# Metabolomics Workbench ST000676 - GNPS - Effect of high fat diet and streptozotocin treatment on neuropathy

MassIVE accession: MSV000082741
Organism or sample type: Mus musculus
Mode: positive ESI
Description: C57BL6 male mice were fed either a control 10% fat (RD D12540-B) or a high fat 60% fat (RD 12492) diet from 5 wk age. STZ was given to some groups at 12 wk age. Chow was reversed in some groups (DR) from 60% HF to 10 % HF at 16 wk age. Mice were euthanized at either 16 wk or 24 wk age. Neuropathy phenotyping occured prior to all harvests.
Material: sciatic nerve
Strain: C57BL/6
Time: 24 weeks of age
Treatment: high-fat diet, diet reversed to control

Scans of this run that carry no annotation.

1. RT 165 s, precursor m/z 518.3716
518.373[81] | 483.382[9] | 483.354[12] | 460.375[12] | 458.298[9] |
441.322[47] | 401.283[6] | 381.300[100] | 159.066[66]

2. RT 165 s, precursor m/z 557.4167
548.908[100] | 548.887[25] | 453.225[23] | 358.064[40] | 321.204[10] |
240.232[25] | 221.135[24] | 177.109[71] | 133.083[55] | 112.079[6] |
89.060[62] | 59.065[49] | 57.072[12]

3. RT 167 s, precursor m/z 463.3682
463.364[100] | 446.145[5] | 446.123[7] | 430.084[7] | 301.130[3] |
88.115[10] | 59.065[6]

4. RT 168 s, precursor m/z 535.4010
535.404[100] | 526.886[24] | 406.240[12] | 394.350[11] | 394.330[17] |
265.164[5] | 257.302[69] | 256.294[50] | 177.113[4] | 137.066[4] |
133.083[8] | 89.066[4]

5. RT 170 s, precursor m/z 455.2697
455.263[97] | 437.421[6] | 414.274[10] | 395.251[24] | 321.209[100] |
256.292[5] | 59.063[5]

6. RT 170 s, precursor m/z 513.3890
513.390[100] | 504.884[17] | 504.852[4] | 453.204[18] | 384.238[2] |
384.225[3] | 353.224[3] | 257.306[2] | 240.232[11] | 221.137[5] |
177.111[4] | 167.980[2] | 149.060[5] | 133.084[4] | 89.059[1] |
59.063[8] | 57.076[2]

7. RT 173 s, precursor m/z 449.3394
389.339[11] | 295.325[16] | 286.282[12] | 256.292[6] | 59.076[15] |
59.063[100]

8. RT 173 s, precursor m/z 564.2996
564.299[54] | 504.277[100] | 461.229[5] | 443.227[65] | 257.298[6] |
256.299[7] | 161.962[5]

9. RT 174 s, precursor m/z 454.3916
454.386[100] | 437.400[3] | 413.268[53] | 301.144[6] | 256.303[15] |
256.288[2] | 88.115[4] | 85.029[6]

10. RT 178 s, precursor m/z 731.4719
731.469[100] | 723.459[6] | 722.958[75] | 714.532[3] | 714.422[5] |
658.367[4] | 602.286[5] | 291.230[3] | 256.301[4] | 247.207[3]

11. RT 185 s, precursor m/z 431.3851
431.386[100] | 414.354[17] | 413.336[2] | 395.394[3] | 385.338[2] |
370.957[2] | 350.277[2] | 349.268[3] | 312.303[2] | 312.289[3] |
264.937[3] | 244.259[3] | 244.193[13] | 228.198[3] | 213.072[1] |
209.172[2] | 209.084[1] | 181.163[2] | 173.131[1] | 153.064[4] |
149.015[2] | 147.119[2] | 131.084[1] | 119.084[1] | 117.076[1] |
95.090[2] | 88.113[2] | 59.065[3]

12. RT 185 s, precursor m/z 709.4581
709.458[100] | 700.990[3] | 700.942[60] | 649.184[4] | 431.254[6] |
291.228[5] | 247.205[5] | 184.077[3]

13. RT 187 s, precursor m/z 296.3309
296.332[33] | 279.159[21] | 205.086[18] | 149.023[100]

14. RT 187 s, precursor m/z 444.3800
444.379[100] | 395.320[3] | 384.245[12] | 383.248[3] | 328.212[4] |
310.212[58] | 309.204[17] | 185.123[3] | 59.064[22]

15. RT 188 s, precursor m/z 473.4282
473.430[96] | 438.372[17] | 415.273[49] | 414.271[33] | 413.277[49] |
413.261[82] | 384.263[63] | 301.158[28] | 301.141[63] | 127.099[9] |
111.043[34] | 88.110[45] | 59.060[100]

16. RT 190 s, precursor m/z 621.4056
621.403[100] | 613.406[3] | 612.896[63] | 571.274[4] | 561.140[3] |
343.194[4] | 342.375[5] | 291.233[7]

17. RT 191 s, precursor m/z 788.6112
771.576[9] | 728.546[90] | 654.511[19] | 636.503[18] | 603.534[69] |
444.271[97] | 443.269[100] | 402.269[8] | 384.248[11] | 383.240[14] |
310.212[19] | 309.210[37]

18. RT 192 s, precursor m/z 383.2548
383.254[100] | 365.327[3] | 324.231[3] | 323.226[60] | 301.140[22]

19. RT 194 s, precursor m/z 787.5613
787.563[100] | 727.541[27] | 653.502[7] | 635.500[4] | 443.270[69] |
401.256[4] | 383.248[7] | 309.212[17]

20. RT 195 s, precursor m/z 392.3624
351.309[55] | 322.312[9] | 280.163[9] | 279.159[5] | 168.037[7] |
167.033[13] | 150.026[52] | 149.023[100]

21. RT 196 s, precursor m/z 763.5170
763.515[100] | 761.059[1] | 746.470[2] | 727.548[15] | 722.460[1] |
705.539[1] | 705.473[1] | 703.559[1] | 703.523[2] | 703.469[1] |
703.350[1] | 690.470[3] | 686.404[3] | 653.501[12] | 635.495[6] |
630.433[2] | 616.418[1] | 578.538[1] | 578.515[2] | 578.475[1] |
475.298[1] | 419.220[4] | 401.260[7] | 383.246[6] | 309.210[9] |
184.072[2]

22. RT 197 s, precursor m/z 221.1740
203.130[14] | 203.105[26] | 203.076[7] | 193.159[62] | 165.092[23] |
163.073[13] | 161.096[100] | 143.054[6] | 142.078[9] | 137.092[37] |
133.063[10] | 123.114[6] | 107.083[5] | 105.067[13] | 101.060[8] |
101.009[13] | 98.978[13] | 91.055[21] | 83.006[16] | 82.997[7] |
62.982[4] | 59.062[8]

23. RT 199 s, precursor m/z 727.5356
667.520[100] | 607.493[6] | 533.194[4] | 449.331[8] | 443.265[16] |
443.250[5] | 414.271[5] | 342.373[25] | 323.230[10] | 309.212[12] |
301.152[5] | 270.317[5]

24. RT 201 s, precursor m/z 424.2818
424.284[100] | 407.342[8] | 407.326[3] | 406.375[11] | 389.316[3] |
383.277[9] | 381.392[7] | 366.344[7] | 323.228[67] | 295.103[4] |
282.145[5] | 270.319[25] | 265.152[4] | 237.151[38] | 141.145[13] |
140.145[17] | 88.110[5] | 59.062[8] | 58.067[11]

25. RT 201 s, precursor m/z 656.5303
656.529[100] | 639.550[5] | 639.497[12] | 639.362[10] | 271.317[65] |
270.316[97]

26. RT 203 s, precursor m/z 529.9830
529.981[100] | 528.305[1] | 473.918[26] | 472.416[1] | 417.862[1] |
417.294[4] | 350.255[2] | 270.315[2] | 257.264[2] | 256.266[19] |
140.140[5] | 58.069[2]

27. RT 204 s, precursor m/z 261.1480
226.152[11] | 219.045[10] | 191.135[10] | 160.037[13] | 160.008[4] |
159.033[18] | 158.999[9] | 141.011[21] | 99.978[21] | 98.975[100]

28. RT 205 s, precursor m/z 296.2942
296.295[21] | 279.159[22] | 205.086[19] | 149.023[100]

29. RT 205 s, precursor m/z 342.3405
325.313[4] | 324.365[8] | 324.327[5] | 301.140[100] | 284.294[20] |
282.315[5] | 59.063[12]

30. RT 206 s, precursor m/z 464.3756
441.349[6] | 429.106[8] | 423.322[100] | 344.255[4] | 341.023[11] |
306.279[30] | 292.311[6] | 270.319[5] | 223.063[5] | 184.072[25] |
180.975[13] | 124.998[15] | 88.113[5] | 74.097[47]

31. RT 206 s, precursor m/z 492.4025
475.353[5] | 475.301[27] | 432.244[6] | 419.238[6] | 307.122[11] |
102.128[100]

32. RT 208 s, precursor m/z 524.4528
507.422[100] | 507.390[6] | 489.432[12] | 464.293[14] | 464.263[26] |
431.375[8] | 339.292[26] | 283.166[7] | 270.318[11] | 240.930[6] |
169.191[5] | 133.086[14] | 89.061[6]

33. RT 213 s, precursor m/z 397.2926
397.295[99] | 380.358[12] | 361.358[5] | 298.306[17] | 285.163[26] |
173.043[14] | 155.029[20] | 88.112[100] | 88.080[4] | 59.062[4]

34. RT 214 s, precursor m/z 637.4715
637.469[100] | 635.391[1] | 628.953[16] | 620.599[1] | 619.424[3] |
581.251[3] | 575.233[3] | 496.400[6] | 359.307[1] | 359.298[1] |
340.351[5] | 339.345[1] | 328.082[2] | 327.085[3] | 326.381[1] |
312.357[1] | 311.311[2] | 301.150[1] | 301.130[2] | 298.313[2] |
270.325[1] | 270.304[1] | 253.286[1] | 177.111[3] | 168.109[1] |
133.086[3] | 89.063[2]

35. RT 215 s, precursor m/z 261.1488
200.056[21] | 163.106[29] | 159.033[9] | 158.995[47] | 141.007[65] |
140.004[27] | 135.075[26] | 99.975[15] | 98.973[100]

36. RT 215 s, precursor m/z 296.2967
279.159[21] | 205.086[17] | 149.023[100]

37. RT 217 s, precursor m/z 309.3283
293.283[87] | 292.233[87] | 291.302[87] | 267.148[93] | 249.040[60] |
225.095[19] | 198.091[54] | 128.954[29] | 127.085[100] | 123.120[84] |
84.083[46]

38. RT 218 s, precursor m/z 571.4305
571.431[100] | 562.948[5] | 562.914[30] | 554.398[2] | 547.338[5] |
436.769[4] | 413.264[11] | 397.244[2] | 385.360[6] | 341.344[3] |
293.220[2] | 221.142[2] | 221.135[2] | 199.126[2] | 177.111[5] |
146.094[1] | 133.084[6] | 89.059[2]

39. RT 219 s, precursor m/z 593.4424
593.439[65] | 584.922[5] | 310.307[10] | 298.312[6] | 296.331[16] |
293.285[4] | 284.295[100] | 279.162[7]

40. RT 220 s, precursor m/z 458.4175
402.226[100] | 401.224[16] | 346.167[20] | 345.160[9] | 290.101[8] |
289.098[7]

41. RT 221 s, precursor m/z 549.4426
547.663[7] | 547.339[7] | 540.906[100] | 532.387[14] | 489.252[45] |
414.770[21] | 406.242[5] | 377.802[4] | 355.800[4] | 341.340[5] |
341.330[7] | 317.107[18] | 271.319[39] | 270.314[26] | 265.161[5] |
243.149[14] | 221.141[10] | 204.982[10] | 199.125[8] | 177.110[9] |
133.086[23] | 89.061[17] | 71.092[4]

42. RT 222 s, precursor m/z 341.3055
324.302[65] | 323.345[78] | 323.316[26] | 301.159[100] | 296.954[62] |
257.188[46] | 256.184[23] | 247.058[17] | 240.117[45] | 229.036[33] |
228.243[22] | 219.092[32] | 215.027[48] | 213.125[42] | 199.103[20] |
183.064[39] | 165.081[37] | 155.120[76] | 153.141[18] | 152.059[48] |
151.057[18] | 99.011[22] | 97.101[14] | 95.091[28] | 77.036[25] |
71.093[18] | 59.066[17] | 57.071[22]

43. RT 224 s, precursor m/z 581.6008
579.594[7] | 563.343[5] | 521.275[14] | 494.499[7] | 494.369[19] |
396.356[14] | 303.163[12] | 303.148[43] | 302.171[5] | 302.146[54] |
301.142[55] | 299.335[15] | 298.343[60] | 298.307[100] | 284.318[9] |
284.297[24] | 270.312[8] | 191.161[7] | 184.077[4] | 125.108[92] |
88.114[6]

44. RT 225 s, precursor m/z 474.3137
474.311[11] | 457.287[100] | 401.224[75] | 345.162[17] | 289.098[5]

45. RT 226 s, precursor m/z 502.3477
502.348[100] | 485.363[6] | 485.343[4] | 467.379[5] | 467.362[5] |
457.287[60] | 419.368[3] | 401.225[66] | 345.159[13] | 313.281[6] |
292.202[5] | 289.102[3] | 229.140[3]

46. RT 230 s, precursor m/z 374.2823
374.279[100] | 357.301[8] | 357.267[4] | 357.227[4] | 356.330[6] |
339.360[7] | 339.285[17] | 332.295[1] | 325.307[12] | 310.295[1] |
213.187[2] | 184.136[3] | 88.116[6] | 59.065[1]

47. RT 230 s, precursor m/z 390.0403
373.328[38] | 373.281[25] | 373.192[13] | 372.308[63] | 355.268[86] |
349.061[37] | 260.192[11] | 243.175[10] | 150.027[8] | 149.049[8] |
149.030[40] | 130.060[7] | 129.055[100] | 112.046[14]

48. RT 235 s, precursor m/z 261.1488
226.179[38] | 201.056[15] | 178.099[19] | 159.999[14] | 159.036[32] |
141.005[51] | 139.999[23] | 98.974[100]

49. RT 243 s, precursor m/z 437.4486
437.447[100] | 420.366[2] | 419.417[1] | 402.370[1] | 396.102[1] |
392.291[4] | 378.138[1] | 377.199[1] | 377.129[13] | 364.373[2] |
350.346[1] | 324.327[11] | 321.071[1] | 284.335[3] | 261.042[5] |
217.068[1] | 217.050[1] | 185.165[1] | 160.989[1] | 149.027[1] |
140.145[5] | 88.114[1] | 59.062[1] | 58.067[1]

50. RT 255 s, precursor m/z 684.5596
684.563[100] | 667.572[2] | 667.542[10] | 624.418[1] | 624.392[1] |
602.418[17] | 543.370[2] | 543.347[4] | 521.315[2] | 521.293[3] |
414.256[1] | 406.355[2] | 385.369[1] | 309.181[1] | 294.325[2] |
294.308[3] | 285.339[1] | 284.347[1] | 284.329[4] | 133.083[1] |
89.069[1]

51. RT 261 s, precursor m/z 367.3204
367.323[100] | 349.332[7] | 339.348[3] | 322.311[4] | 297.334[2] |
280.096[2] | 89.115[12] | 89.071[2] | 88.113[37]
